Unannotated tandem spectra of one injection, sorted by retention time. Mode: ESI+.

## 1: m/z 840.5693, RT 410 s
# s (above 30% of base peak)
485.261 544.334
# m (10-30%)
104.108 545.342
# w (below 10%)
486.264 546.340

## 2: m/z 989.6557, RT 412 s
# s (above 30% of base peak)
522.355 523.356
# m (10-30%)
184.073
# w (below 10%)
480.343 524.355

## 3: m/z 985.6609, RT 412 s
# s (above 30% of base peak)
522.353
# m (10-30%)
184.074 523.357
# w (below 10%)
104.108 480.341 524.355 544.338

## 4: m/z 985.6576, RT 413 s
# s (above 30% of base peak)
522.352
# m (10-30%)
184.075 523.354
# w (below 10%)
104.107 464.307 518.321 524.359

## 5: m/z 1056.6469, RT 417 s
# s (above 30% of base peak)
548.369 549.370
# m (10-30%)
104.107 510.350
# w (below 10%)
184.071 532.335 544.342 545.345 548.303 550.378 553.247 570.345

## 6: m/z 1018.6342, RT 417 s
# s (above 30% of base peak)
184.069 337.273 338.274 510.352
# m (10-30%)
247.055 339.283 474.249 506.364 508.374 509.381 511.354 528.345 570.352
# w (below 10%)
473.266

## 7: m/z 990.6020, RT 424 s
# s (above 30% of base peak)
341.303
# m (10-30%)
342.306 482.324
# w (below 10%)
483.324

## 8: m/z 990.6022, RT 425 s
# s (above 30% of base peak)
341.302 482.323
# m (10-30%)
342.305
# w (below 10%)
104.110 184.075 343.301 483.329 504.309 505.300 518.329 531.263 546.356

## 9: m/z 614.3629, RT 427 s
# s (above 30% of base peak)
158.081 176.092 341.303
# m (10-30%)
122.060 140.070 146.984 342.308
# w (below 10%)
177.090 220.031 276.061 294.076 487.281 542.321 560.348

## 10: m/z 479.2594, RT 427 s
# s (above 30% of base peak)
341.303
# m (10-30%)
155.009 310.307
# w (below 10%)
95.085 109.102 184.076 267.269 311.317

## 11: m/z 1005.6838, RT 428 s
# s (above 30% of base peak)
184.073 524.369
# m (10-30%)
525.373
# w (below 10%)
482.324 526.374 546.353

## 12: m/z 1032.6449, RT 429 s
# s (above 30% of base peak)
184.073 524.370 546.350 547.356
# m (10-30%)
504.299 525.369 548.359
# w (below 10%)
146.987 487.282 506.366 518.322 526.383 547.281 553.239

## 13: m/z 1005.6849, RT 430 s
# s (above 30% of base peak)
184.073 524.370
# m (10-30%)
525.374
# w (below 10%)
482.321 526.290 526.377

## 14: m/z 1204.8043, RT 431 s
# s (above 30% of base peak)
482.322 483.326 963.636
# m (10-30%)
964.643
# w (below 10%)
464.313 484.319 965.658

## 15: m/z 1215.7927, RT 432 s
# s (above 30% of base peak)
482.322 504.303
# m (10-30%)
483.328 505.312 963.650 964.649 985.632 986.626
# w (below 10%)
484.330 504.252 506.317 965.667

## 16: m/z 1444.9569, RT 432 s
# s (above 30% of base peak)
482.324 963.642 964.649
# m (10-30%)
483.327 965.643
# w (below 10%)
524.365

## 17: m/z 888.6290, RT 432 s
# s (above 30% of base peak)
341.304 482.322
# m (10-30%)
342.304 464.312 483.323 546.351
# w (below 10%)
104.110 216.062 421.277 465.321

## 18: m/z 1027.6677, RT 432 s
# s (above 30% of base peak)
546.351
# m (10-30%)
524.370 547.356
# w (below 10%)
104.108 487.279 548.355

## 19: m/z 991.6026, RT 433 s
# s (above 30% of base peak)
482.320 483.324
# m (10-30%)
504.305 505.304 524.371 546.347
# w (below 10%)
216.061 341.303 464.311 482.207 506.313 508.347 525.367 547.349

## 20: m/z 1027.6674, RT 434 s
# s (above 30% of base peak)
546.352
# m (10-30%)
524.370 547.351
# w (below 10%)
104.107 487.273 525.376 548.359

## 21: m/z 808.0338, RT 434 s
# s (above 30% of base peak)
546.353 547.354
# m (10-30%)
104.108
# w (below 10%)
487.280 524.361 548.358

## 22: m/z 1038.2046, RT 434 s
# s (above 30% of base peak)
524.371 546.350 547.356
# m (10-30%)
525.369
# w (below 10%)
104.110 526.379 547.285 548.363

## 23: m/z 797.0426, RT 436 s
# s (above 30% of base peak)
524.370 546.352
# m (10-30%)
104.108 487.278 525.374 547.355
# w (below 10%)
184.073 548.357

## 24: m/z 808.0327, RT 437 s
# s (above 30% of base peak)
546.352 547.354
# m (10-30%)
104.108
# w (below 10%)
487.277 524.366 548.361

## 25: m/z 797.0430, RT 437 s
# s (above 30% of base peak)
524.371 525.372 546.352 547.354
# m (10-30%)
104.108 487.281
# w (below 10%)
184.070 526.372 548.348

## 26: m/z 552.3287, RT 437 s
# s (above 30% of base peak)
184.073
# m (10-30%)
104.108 506.360 524.370
# w (below 10%)
185.077 300.013 314.029 525.374

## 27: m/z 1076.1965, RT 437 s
# s (above 30% of base peak)
524.372 546.352 547.349
# m (10-30%)
104.106 525.372 548.366 549.365 1071.721 1072.733 1073.745
# w (below 10%)
184.075 488.263 526.390 1072.676

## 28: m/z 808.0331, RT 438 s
# s (above 30% of base peak)
546.352 547.350
# m (10-30%)
104.107
# w (below 10%)
487.274 524.368 548.363

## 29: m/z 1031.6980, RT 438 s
# s (above 30% of base peak)
524.370 546.351
# m (10-30%)
525.371 547.356
# w (below 10%)
104.107 184.073

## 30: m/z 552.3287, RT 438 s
# s (above 30% of base peak)
184.073
# m (10-30%)
104.109 506.356 524.375
# w (below 10%)
140.069 185.078 300.013 341.307 369.335 524.263 525.377

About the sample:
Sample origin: Mus musculus
Acquired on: maXis 4G
Material: duodenum
Treatment: vehicle
Extract: methanol-water (7:3)
Study: Bile acids gavage experiment
